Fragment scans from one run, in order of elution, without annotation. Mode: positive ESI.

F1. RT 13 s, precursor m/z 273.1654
84.082 8
95.057 7
110.073 32
112.112 17
118.077 8
140.072 10
178.094 9
187.108 20
226.119 100
227.123 8

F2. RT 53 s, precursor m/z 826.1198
146.059 4
188.071 35
189.074 4
205.097 11
206.099 1
227.081 3
540.010 2
622.029 100
623.031 14
624.026 2

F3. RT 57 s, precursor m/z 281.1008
120.082 25
136.062 100
137.045 16
137.063 7
147.093 7
162.042 35
180.098 7
183.050 10
183.111 11
234.110 7

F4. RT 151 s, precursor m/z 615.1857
168.994 7
271.025 8
301.074 31
337.104 100
337.150 10
338.102 17
409.045 8
454.135 7
459.522 7
476.984 8

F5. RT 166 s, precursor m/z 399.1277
120.080 15
129.100 9
136.076 11
240.087 10
279.084 8
356.120 13
357.122 11
364.140 9
397.147 13
399.124 100

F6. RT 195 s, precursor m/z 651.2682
127.069 6
136.074 8
147.070 6
209.142 7
261.122 15
303.134 95
304.141 9
321.147 100
322.146 18
435.240 7

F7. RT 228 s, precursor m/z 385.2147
107.050 15
121.064 28
149.058 27
160.088 8
210.128 8
220.132 100
221.136 31
237.156 53
383.201 11
385.216 8

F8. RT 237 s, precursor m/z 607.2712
120.080 5
183.105 6
187.143 4
195.112 4
210.131 12
211.134 100
212.139 28
243.147 4
250.072 9
487.501 4

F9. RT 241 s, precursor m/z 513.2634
120.082 5
211.100 6
212.108 12
213.111 10
224.129 5
226.120 12
227.129 100
228.133 7
462.264 5
513.261 14

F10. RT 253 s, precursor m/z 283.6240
120.081 3
158.094 4
182.094 3
183.104 5
196.111 14
197.118 100
198.120 13
211.132 12
212.139 9
214.121 4

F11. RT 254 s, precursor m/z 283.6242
82.064 4
92.074 5
119.072 4
158.096 8
183.102 4
191.117 5
196.110 5
197.118 100
198.123 16
211.134 12

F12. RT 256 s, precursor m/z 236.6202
91.057 5
116.055 6
144.044 6
166.076 20
172.037 14
181.086 10
182.094 11
183.101 100
184.106 19
199.071 10

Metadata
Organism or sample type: Mus musculus
Instrument: impact
Extract: methanol-water (1:1)
Material: caecum tissue
Method: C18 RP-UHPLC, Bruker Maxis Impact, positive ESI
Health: healthy
Dataset: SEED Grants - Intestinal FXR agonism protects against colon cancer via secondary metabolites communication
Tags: SEED Grants, Mouse, GNPS, Metabolomics
Repository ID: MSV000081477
